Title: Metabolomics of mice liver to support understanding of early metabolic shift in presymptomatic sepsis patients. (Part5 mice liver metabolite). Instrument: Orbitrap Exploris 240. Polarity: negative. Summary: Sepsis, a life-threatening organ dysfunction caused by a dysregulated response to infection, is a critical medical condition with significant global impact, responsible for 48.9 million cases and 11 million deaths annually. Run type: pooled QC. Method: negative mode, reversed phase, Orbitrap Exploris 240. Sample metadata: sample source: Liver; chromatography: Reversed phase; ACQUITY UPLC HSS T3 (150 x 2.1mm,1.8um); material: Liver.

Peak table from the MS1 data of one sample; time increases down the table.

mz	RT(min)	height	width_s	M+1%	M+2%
86.947	9.18	4.4e4	9	-	-
488.778	9.18	4.1e4	16	-	-
309.857	9.19	5.2e4	18	-	-
318.798	9.19	4.6e4	11	-	-
233.890	9.19	4.0e4	18	-	-
183.848	9.20	1.6e5	128	-	-
172.894	9.20	4.7e4	45	-	-
406.121	9.22	4.0e4	6	-	-
519.779	9.22	3.9e4	12	-	-
146.966	9.25	7.7e4	119	-	-
754.740	9.25	6.7e4	10	-	-
470.074	9.25	6.2e4	5	-	-
250.884	9.25	4.0e4	34	-	-
709.991	9.26	2.0e5	3	24	-
421.078	9.26	1.8e5	4	-	-
373.204	9.26	1.2e5	4	-	-
418.129	9.26	1.0e5	4	-	-
510.133	9.26	9.5e4	5	-	-
699.962	9.26	9.0e4	3	-	-
520.162	9.26	8.5e4	5	-	-
431.107	9.26	8.2e4	3	-	-
564.060	9.26	7.4e4	3	-	-
102.934	9.26	6.7e4	6	-	-
423.075	9.26	5.9e4	4	-	-
434.049	9.26	5.8e4	3	-	-
294.954	9.26	5.5e4	21	-	-
701.960	9.26	5.3e4	3	-	-
402.066	9.26	5.1e4	3	-	-
396.077	9.26	4.5e4	3	-	-
461.178	9.26	4.2e4	3	-	-
541.824	9.26	3.9e4	22	-	-
480.103	9.27	1.1e5	4	-	-
447.093	9.27	3.9e4	4	-	-
624.707	9.27	3.9e4	40	-	-
619.767	9.28	4.9e4	15	-	-
619.290	9.28	4.2e4	3	-	-
152.978	9.28	3.9e4	27	-	-
576.863	9.29	4.1e4	35	-	-
250.145	9.30	7.0e4	4	-	-
371.291	9.31	8.1e4	3	-	-
384.861	9.31	6.7e4	24	-	-
610.810	9.31	5.4e4	54	-	-
102.934	9.36	8.7e4	5	-	-
390.872	9.39	4.0e4	18	-	-
202.929	9.39	4.0e4	20	-	-
794.085	9.40	7.3e4	7	-	-
507.876	9.40	4.0e4	44	-	-
158.939	9.40	3.9e4	38	-	-
361.167	9.41	8.0e4	4	-	-
102.933	9.41	7.5e4	3	-	-
378.157	9.41	7.2e4	3	-	-
515.201	9.41	5.8e4	9	-	-
429.154	9.41	5.7e4	3	-	-
554.169	9.41	4.0e4	8	-	-
492.195	9.42	2.4e5	9	29	35
502.224	9.42	1.1e5	10	33	-
675.078	9.42	8.0e4	5	-	-
529.147	9.42	6.9e4	5	-	-
278.890	9.42	4.8e4	125	-	-
471.115	9.43	1.4e5	6	-	-
461.159	9.43	1.0e5	7	34	-
539.102	9.43	9.7e4	6	-	-
216.883	9.43	6.8e4	85	-	-
607.090	9.43	6.2e4	11	-	-
231.871	9.43	3.9e4	7	-	-
505.173	9.45	9.5e4	7	37	-
410.162	9.45	8.2e4	8	-	-
131.944	9.45	5.8e4	23	-	-
86.947	9.45	5.8e4	11	-	-
402.867	9.45	4.9e4	185	-	-
305.870	9.45	4.8e4	27	-	-
197.924	9.45	4.3e4	7	-	-
223.901	9.46	1.3e5	45	-	-
457.298	9.46	5.1e4	9	-	-
564.198	9.46	4.5e4	11	-	-
518.143	9.46	4.1e4	7	-	-
102.934	9.47	7.8e4	4	-	-
573.332	9.48	2.5e5	4	26	-
219.951	9.48	1.2e5	39	-	-
515.823	9.48	9.5e4	8	-	-
205.014	9.48	6.9e4	17	-	-
350.858	9.48	6.5e4	7	-	-
124.891	9.48	4.5e4	15	-	-
474.781	9.48	4.1e4	7	-	-
324.835	9.49	4.8e4	91	-	-
289.895	9.49	4.4e4	79	-	-
624.754	9.49	4.0e4	33	-	-
355.849	9.50	4.5e4	18	-	-
171.947	9.51	5.7e4	53	-	-
527.808	9.51	5.0e4	14	-	-
384.874	9.51	4.5e4	16	-	-
259.872	9.51	4.4e4	14	-	-
617.358	9.53	1.3e5	4	-	-
330.899	9.53	4.4e4	14	-	-
327.831	9.53	4.0e4	41	-	-
338.874	9.54	1.5e5	5	-	-
200.859	9.54	1.3e5	5	-	-
406.862	9.54	1.1e5	3	-	-
498.785	9.54	1.1e5	9	-	-
241.914	9.54	9.4e4	5	-	-
550.800	9.54	7.3e4	3	-	-
482.811	9.54	5.8e4	9	-	-
251.915	9.54	5.5e4	11	-	-
162.934	9.54	4.8e4	24	-	-
199.851	9.54	4.5e4	8	-	-
285.853	9.54	4.5e4	9	-	-
262.858	9.54	4.4e4	21	-	-
142.929	9.54	4.3e4	14	-	-
342.825	9.54	4.2e4	7	-	-
102.933	9.55	8.3e4	5	-	-
666.060	9.55	5.7e4	7	-	-
754.740	9.55	4.6e4	18	-	-
661.385	9.58	9.5e4	4	-	-
206.855	9.59	5.0e4	33	-	-
224.909	9.59	4.5e4	41	-	-
397.138	9.61	6.0e4	16	-	-
705.411	9.61	5.4e4	4	-	-
294.880	9.61	5.2e4	41	-	-
171.947	9.61	4.0e4	7	-	-
274.960	9.63	4.0e4	14	-	-
357.922	9.64	4.7e4	17	-	-
181.907	9.64	4.2e4	11	-	-
451.808	9.64	4.0e4	20	-	-
616.768	9.65	4.5e4	9	-	-
309.857	9.65	4.1e4	37	-	-
316.875	9.66	8.1e4	14	-	-
149.004	9.69	4.4e4	10	-	-
102.934	9.70	7.6e4	7	-	-
738.767	9.71	5.9e4	54	-	-
182.902	9.72	4.3e4	84	-	-
219.845	9.73	5.7e4	29	-	-
538.826	9.73	4.1e4	10	-	-
393.894	9.76	5.2e4	143	-	-
191.932	9.79	5.8e4	9	-	-
517.780	9.79	4.4e4	8	-	-
793.691	9.79	4.1e4	25	-	-
102.933	9.81	6.5e4	7	-	-
478.777	9.81	5.5e4	145	-	-
104.929	9.82	4.6e4	18	-	-
212.911	9.83	1.7e5	3	-	-
183.856	9.83	1.5e5	3	-	-
338.874	9.83	1.5e5	3	-	-
201.866	9.83	7.3e4	6	-	-
259.872	9.83	5.8e4	11	-	-
527.808	9.83	4.9e4	6	-	-
121.923	9.83	4.8e4	33	-	-
251.915	9.83	4.5e4	8	-	-
171.947	9.83	4.3e4	33	-	-
482.811	9.83	4.1e4	15	-	-
218.868	9.83	4.0e4	10	-	-
418.846	9.83	3.9e4	15	-	-
583.811	9.83	3.9e4	9	-	-
223.901	9.84	1.0e5	9	-	-
353.212	9.84	5.2e4	3	-	-
102.933	9.85	9.9e4	9	-	-
573.789	9.86	4.5e4	62	-	-
426.829	9.86	3.9e4	13	-	-
172.894	9.87	4.5e4	76	-	-
233.890	9.88	4.3e4	20	-	-
464.803	9.89	4.3e4	39	-	-
266.896	9.89	4.3e4	81	-	-
544.818	9.93	4.9e4	7	-	-
398.887	9.93	4.0e4	22	-	-
619.767	9.94	4.4e4	27	-	-
611.718	9.95	4.0e4	28	-	-
223.901	9.96	1.4e5	8	-	-
225.799	9.96	4.5e4	5	-	-
235.827	9.96	4.0e4	5	-	-
612.331	9.97	2.3e5	4	36	-
102.934	9.97	6.7e4	4	-	-
212.921	9.97	5.0e4	9	-	-
596.010	9.98	1.7e5	4	49	59
462.878	9.98	7.6e4	22	-	-
209.919	9.98	5.2e4	19	-	-
341.207	9.99	4.4e4	9	-	-
333.865	9.99	4.1e4	5	-	-
588.331	10.01	2.3e5	5	41	-
407.187	10.01	1.4e5	7	-	-
189.858	10.02	5.6e4	136	-	-
485.130	10.02	5.6e4	6	-	-
475.175	10.02	5.6e4	5	-	-
632.319	10.02	4.8e4	3	-	-
507.876	10.02	4.3e4	35	-	-
557.871	10.02	4.2e4	16	-	-
308.863	10.02	3.9e4	16	-	-
686.752	10.04	7.9e4	127	-	-
210.867	10.04	5.4e4	27	-	-
690.749	10.04	4.1e4	25	-	-
250.884	10.04	4.0e4	22	-	-
384.874	10.04	3.9e4	18	-	-
500.279	10.05	7.3e4	4	-	-
366.090	10.05	4.3e4	3	-	-
174.952	10.05	4.1e4	16	-	-
299.096	10.05	4.0e4	3	-	-
341.076	10.06	8.3e4	3	-	-
380.070	10.06	5.0e4	3	-	-
297.925	10.06	4.7e4	45	-	-
318.070	10.06	4.6e4	3	-	-
604.792	10.06	4.2e4	81	-	-
349.867	10.09	5.5e4	20	-	-
231.871	10.09	4.3e4	76	-	-
308.864	10.13	4.0e4	21	-	-
462.878	10.17	9.0e4	7	-	-
155.897	10.17	3.9e4	22	-	-
119.908	10.18	2.8e5	15	-	-
241.914	10.19	8.1e4	9	-	-
372.901	10.19	4.1e4	54	-	-
251.915	10.19	3.9e4	5	-	-
278.890	10.20	3.9e4	7	-	-
212.911	10.21	2.7e5	4	-	-
134.895	10.21	2.5e5	4	-	-
130.937	10.21	2.4e5	4	-	-
183.856	10.21	2.1e5	4	-	-
338.874	10.21	1.8e5	3	-	-
83.931	10.21	1.7e5	4	-	-
219.951	10.21	1.5e5	34	-	-
235.827	10.21	1.2e5	4	-	-
147.947	10.21	1.2e5	4	-	-
259.872	10.21	9.8e4	4	-	-
350.858	10.21	9.3e4	5	-	-
136.892	10.21	9.1e4	4	-	-
262.858	10.21	8.2e4	5	-	-
86.947	10.21	8.1e4	7	-	-
114.949	10.21	7.6e4	4	-	-
201.867	10.21	7.3e4	7	-	-
225.799	10.21	6.4e4	4	-	-
223.951	10.21	5.2e4	68	-	-
500.785	10.21	4.6e4	8	-	-
222.841	10.21	4.3e4	8	-	-
561.866	10.21	3.9e4	9	-	-
657.749	10.22	4.9e4	65	-	-
302.874	10.22	4.5e4	7	-	-
223.901	10.23	1.2e5	16	-	-
318.798	10.24	4.0e4	26	-	-
524.775	10.25	5.3e4	102	-	-
690.749	10.25	4.5e4	5	-	-
143.914	10.27	4.5e4	13	-	-
165.894	10.27	4.5e4	10	-	-
624.754	10.27	4.1e4	54	-	-
128.871	10.28	4.0e4	13	-	-
299.259	10.29	4.2e4	11	-	-
434.153	10.30	3.9e4	4	-	-
426.829	10.31	4.2e4	45	-	-
451.808	10.35	4.4e4	20	-	-
191.932	10.36	4.9e4	27	-	-
556.720	10.36	4.5e4	65	-	-
672.780	10.36	4.2e4	33	-	-
754.740	10.38	5.1e4	53	-	-
489.826	10.38	4.6e4	106	-	-
162.933	10.38	4.2e4	13	-	-
327.906	10.38	3.9e4	11	-	-
576.863	10.39	4.2e4	57	-	-
357.922	10.40	4.2e4	32	-	-
200.859	10.41	1.2e5	5	-	-
338.874	10.41	1.0e5	3	-	-
86.947	10.41	6.2e4	19	-	-
309.857	10.41	4.7e4	28	-	-
171.947	10.41	4.1e4	24	-	-
244.884	10.41	3.9e4	20	-	-
149.004	10.43	4.7e4	64	-	-
624.707	10.43	4.2e4	28	-	-
201.867	10.44	5.3e4	9	-	-
385.163	10.44	4.0e4	7	-	-
218.952	10.44	4.0e4	30	-	-
425.258	10.45	2.7e5	5	26	-
224.908	10.45	4.3e4	31	-	-
186.934	10.45	3.9e4	11	-	-
372.901	10.47	4.4e4	18	-	-
622.761	10.52	5.3e4	51	-	-
474.781	10.52	3.9e4	19	-	-
235.827	10.53	4.1e4	28	-	-
219.951	10.57	1.4e5	16	-	-
469.284	10.58	1.4e5	5	36	-
223.901	10.60	1.4e5	28	-	-
157.863	10.60	4.5e4	12	-	-
561.866	10.60	4.1e4	7	-	-
212.921	10.61	5.3e4	45	-	-
486.786	10.61	5.0e4	15	-	-
654.806	10.61	4.8e4	204	-	-
426.103	10.61	3.9e4	13	-	-
582.881	10.64	4.4e4	58	-	-
289.895	10.65	5.3e4	29	-	-
544.819	10.66	4.3e4	30	-	-
318.799	10.66	4.0e4	6	-	-
251.938	10.66	3.9e4	87	-	-
219.951	10.68	1.1e5	3	-	-
462.878	10.68	7.4e4	30	-	-
288.936	10.69	4.7e4	86	-	-
611.718	10.69	4.6e4	27	-	-
292.883	10.69	4.2e4	20	-	-
250.884	10.69	4.0e4	58	-	-
342.854	10.70	4.5e4	174	-	-
672.781	10.70	4.5e4	8	-	-
513.311	10.72	1.0e5	5	-	-
146.884	10.73	4.2e4	53	-	-
480.811	10.75	5.9e4	59	-	-
397.139	10.76	4.6e4	8	-	-
259.872	10.76	4.1e4	9	-	-
186.853	10.76	4.0e4	20	-	-
463.890	10.77	3.9e4	14	-	-
321.211	10.78	9.6e4	5	-	-
270.971	10.80	4.1e4	47	-	-
209.919	10.80	4.0e4	14	-	-
219.951	10.81	9.8e4	10	-	-
557.337	10.81	6.2e4	5	-	-
191.932	10.81	5.7e4	30	-	-
157.863	10.81	3.9e4	9	-	-
131.944	10.82	4.9e4	20	-	-
165.894	10.82	4.2e4	21	-	-
224.909	10.82	4.2e4	28	-	-
519.778	10.82	3.9e4	30	-	-
339.807	10.84	4.8e4	173	-	-
204.018	10.90	4.8e4	199	-	-
624.754	10.90	4.6e4	7	-	-
305.860	10.90	4.4e4	85	-	-
257.920	10.91	4.1e4	19	-	-
426.829	10.91	3.9e4	23	-	-
86.947	10.92	4.0e4	6	-	-
342.825	10.92	3.9e4	14	-	-
601.363	10.93	4.1e4	5	-	-
274.960	10.93	3.9e4	18	-	-
259.872	10.95	5.0e4	3	-	-
171.947	10.95	4.9e4	6	-	-
136.892	10.95	4.7e4	8	-	-
200.859	10.96	1.8e5	3	-	-
338.874	10.96	1.3e5	3	-	-
222.950	10.96	1.1e5	91	-	-
241.914	10.96	9.4e4	6	-	-
235.827	10.96	6.5e4	5	-	-
500.784	10.96	6.2e4	3	-	-
350.858	10.96	5.0e4	30	-	-
418.846	10.96	5.0e4	20	-	-
561.865	10.96	4.8e4	9	-	-
660.710	10.96	4.8e4	7	-	-
201.867	10.96	4.6e4	19	-	-
142.929	10.96	4.6e4	21	-	-
369.877	10.96	4.4e4	6	-	-
527.808	10.96	4.4e4	5	-	-
597.790	10.96	4.3e4	8	-	-
188.888	10.96	4.3e4	93	-	-
611.718	10.96	4.0e4	30	-	-
280.869	10.96	3.9e4	8	-	-
327.831	10.97	5.3e4	74	-	-
451.808	10.97	4.5e4	105	-	-
262.858	10.97	4.0e4	15	-	-
349.867	10.98	5.8e4	37	-	-
458.862	10.98	5.3e4	76	-	-
155.897	10.98	4.2e4	24	-	-
544.817	10.98	4.1e4	6	-	-
102.934	10.99	9.3e4	18	-	-
216.883	10.99	5.5e4	30	-	-
251.915	11.01	4.4e4	32	-	-
390.873	11.02	5.0e4	99	-	-
278.890	11.02	5.0e4	56	-	-
672.780	11.02	4.0e4	26	-	-
271.228	11.03	4.2e4	4	-	-
507.876	11.03	4.0e4	41	-	-
228.897	11.04	4.0e4	5	-	-
186.853	11.04	4.0e4	13	-	-
102.933	11.05	8.0e4	7	-	-
624.707	11.07	4.3e4	26	-	-
619.767	11.08	4.8e4	71	-	-
566.347	11.08	4.6e4	5	-	-
233.890	11.08	4.0e4	41	-	-
223.901	11.11	1.4e5	33	-	-
162.934	11.12	4.5e4	34	-	-
302.874	11.12	4.2e4	34	-	-
147.935	11.18	4.3e4	9	-	-
294.880	11.19	4.0e4	31	-	-
385.163	11.21	5.0e4	27	-	-
262.858	11.21	4.8e4	7	-	-
778.710	11.21	4.2e4	16	-	-
482.811	11.21	4.1e4	29	-	-
182.902	11.23	4.7e4	40	-	-
544.819	11.23	3.9e4	8	-	-
165.894	11.26	3.9e4	11	-	-
414.851	11.27	4.0e4	40	-	-
114.949	11.27	3.9e4	16	-	-
306.925	11.27	3.9e4	4	-	-
624.754	11.30	4.5e4	64	-	-
102.933	11.31	8.4e4	22	-	-
294.880	11.32	4.7e4	28	-	-
86.947	11.34	4.6e4	23	-	-
579.813	11.34	4.1e4	7	-	-
754.739	11.35	5.3e4	16	-	-
191.932	11.35	5.3e4	13	-	-
462.877	11.36	6.0e4	7	-	-
223.951	11.37	4.3e4	72	-	-
673.742	11.38	6.1e4	170	-	-
678.797	11.38	4.0e4	19	-	-
256.867	11.39	4.3e4	41	-	-
556.720	11.41	4.1e4	47	-	-
468.816	11.41	3.9e4	5	-	-
187.889	11.41	3.9e4	19	-	-
397.138	11.43	4.5e4	28	-	-
121.904	11.44	8.4e4	8	-	-
114.949	11.44	4.5e4	10	-	-
123.902	11.46	2.6e5	250	-	-
116.929	11.46	2.6e5	5	-	-
338.874	11.46	2.5e5	3	-	-
